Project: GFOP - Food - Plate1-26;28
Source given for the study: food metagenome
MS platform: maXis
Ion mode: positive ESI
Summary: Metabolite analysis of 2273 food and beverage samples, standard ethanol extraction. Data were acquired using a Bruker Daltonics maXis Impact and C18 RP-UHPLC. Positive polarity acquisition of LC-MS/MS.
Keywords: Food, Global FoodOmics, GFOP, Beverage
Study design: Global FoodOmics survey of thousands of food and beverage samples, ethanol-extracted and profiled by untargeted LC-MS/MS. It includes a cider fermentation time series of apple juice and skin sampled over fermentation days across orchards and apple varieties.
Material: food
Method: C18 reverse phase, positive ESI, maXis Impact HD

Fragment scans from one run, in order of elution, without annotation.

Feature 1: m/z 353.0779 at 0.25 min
mz,intensity
278.094,6
277.088,70
114.893,8
112.894,5
98.919,55
96.922,100

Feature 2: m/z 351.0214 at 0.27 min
mz,intensity
349.124,4
293.063,4
278.094,5
277.089,51
98.919,27
96.922,100

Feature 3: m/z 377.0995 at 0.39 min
mz,intensity
377.105,100
375.131,4
345.129,7
333.131,6
301.100,4
285.052,3
277.088,7
226.074,4
224.070,2
217.058,3
215.053,30
190.106,4
180.066,3
144.101,12
142.049,4
130.048,4
128.070,3
114.053,4
112.038,13
110.073,2
97.028,3

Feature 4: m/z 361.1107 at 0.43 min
mz,intensity
361.111,100
359.183,2
359.130,3
227.068,3
199.057,20
198.078,4
168.068,3
153.064,2
125.022,2
124.039,4

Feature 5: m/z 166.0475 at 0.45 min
mz,intensity
151.064,27
138.055,100
123.070,42
120.047,31

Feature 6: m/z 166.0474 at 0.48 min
mz,intensity
150.050,28
138.053,100
133.050,13
126.055,18
120.045,19
56.968,13

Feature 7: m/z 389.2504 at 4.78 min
mz,intensity
389.252,100
387.235,62

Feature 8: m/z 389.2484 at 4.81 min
mz,intensity
389.251,100
387.235,64

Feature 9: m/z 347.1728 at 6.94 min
mz,intensity
347.175,21
331.215,35
313.211,12
311.065,78
293.057,46
275.149,16
266.144,19
233.031,15
228.055,18
221.034,13
219.017,15
217.039,16
209.034,12
203.022,25
191.023,30
177.008,16
167.023,38
158.997,18
156.036,50
149.012,100
147.032,19
131.001,54

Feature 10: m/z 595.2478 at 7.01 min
mz,intensity
595.247,100
577.232,3
535.225,6
425.291,6
387.243,4
375.031,8
369.237,3
357.020,4
349.233,2
331.216,24
313.203,5
302.991,2
300.991,34
285.240,3
282.979,26
265.009,10
264.969,11
246.956,3
242.980,3
201.007,6
182.995,3
161.013,2

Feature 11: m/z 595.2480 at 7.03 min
mz,intensity
595.248,100
577.238,4
536.231,4
535.222,4
425.301,4
387.237,7
369.230,4
357.027,3
332.224,4
331.216,17
313.278,4
313.204,8
301.995,3
300.990,25
282.980,19
265.007,17
264.970,10
246.959,4
219.017,4
201.006,3
184.078,4
161.013,3

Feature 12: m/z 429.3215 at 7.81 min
mz,intensity
429.319,100
337.213,9
313.277,7
155.009,15

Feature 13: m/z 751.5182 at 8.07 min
mz,intensity
751.521,100
449.212,4
184.072,4
133.086,6

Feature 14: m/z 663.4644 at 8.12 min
mz,intensity
663.467,100
661.410,6
622.035,12
313.281,6
291.233,6
247.204,5
184.077,5

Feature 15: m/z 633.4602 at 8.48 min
mz,intensity
633.457,100
353.269,11
331.217,2
301.169,2

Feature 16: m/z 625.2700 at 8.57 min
mz,intensity
623.034,26
622.031,100
558.018,4
540.006,11
477.991,4

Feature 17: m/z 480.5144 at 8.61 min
mz,intensity
480.518,100
383.320,12
256.264,9
168.065,8
153.054,5
140.070,7

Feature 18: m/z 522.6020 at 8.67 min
mz,intensity
522.600,100
298.276,13
280.259,9
270.278,5

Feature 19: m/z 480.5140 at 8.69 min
mz,intensity
480.517,100
256.263,4

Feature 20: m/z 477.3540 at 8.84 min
mz,intensity
477.357,97
307.109,44
256.263,44
249.145,100

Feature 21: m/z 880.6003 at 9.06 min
mz,intensity
880.589,4
796.552,8
579.532,14
578.525,44
577.521,100
575.505,5
304.077,8
286.070,4
239.238,5
188.091,9

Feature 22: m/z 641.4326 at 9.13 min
mz,intensity
641.439,100
621.595,7
620.598,14
303.145,4
282.285,5
264.266,8

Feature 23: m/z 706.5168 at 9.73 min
mz,intensity
704.620,100
703.625,6
313.272,5
184.074,9
175.138,7
117.091,8
115.076,9
108.084,7
99.081,7

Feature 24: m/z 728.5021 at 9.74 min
mz,intensity
728.501,100
712.598,4
711.597,8
710.600,18
692.592,2
566.559,3
447.295,3
442.321,5
424.305,3
322.275,4
304.263,2
298.279,4
204.087,7
186.076,3
184.078,2

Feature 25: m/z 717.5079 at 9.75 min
mz,intensity
679.463,10
622.431,5
619.458,5
577.513,12
576.507,34
575.506,100
563.373,8
505.337,9
447.295,13
444.343,5
389.253,6
331.208,7
306.278,5
304.266,9
282.285,5
263.238,7
255.157,5
239.241,5
184.074,41
175.131,9
157.119,7
117.089,10

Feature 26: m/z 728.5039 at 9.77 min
mz,intensity
728.499,100
725.434,3
712.607,3
711.597,13
710.598,29
692.585,7
621.419,3
575.505,3
442.317,9
425.313,5
424.310,9
338.106,3
337.107,17
298.280,5
280.266,3
204.086,8
184.074,6
117.091,4

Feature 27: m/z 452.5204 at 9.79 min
mz,intensity
452.520,100
270.315,6

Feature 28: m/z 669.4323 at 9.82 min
mz,intensity
669.434,100
667.413,15
647.432,4
646.932,11
646.436,6
575.505,8
160.075,3
149.132,4
87.048,4

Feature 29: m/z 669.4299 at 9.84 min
mz,intensity
669.432,100
667.410,20
646.931,5
646.427,11
575.506,17
280.269,5

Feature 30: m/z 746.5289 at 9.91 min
mz,intensity
744.556,8
737.502,3
679.460,3
621.420,4
604.538,5
603.532,4
602.530,12
563.381,5
562.493,4
561.491,3
505.330,8
447.293,5
389.249,5
337.276,3
335.258,7
331.209,4
313.277,16
233.176,7
185.077,3
184.074,100
175.135,4
117.091,9
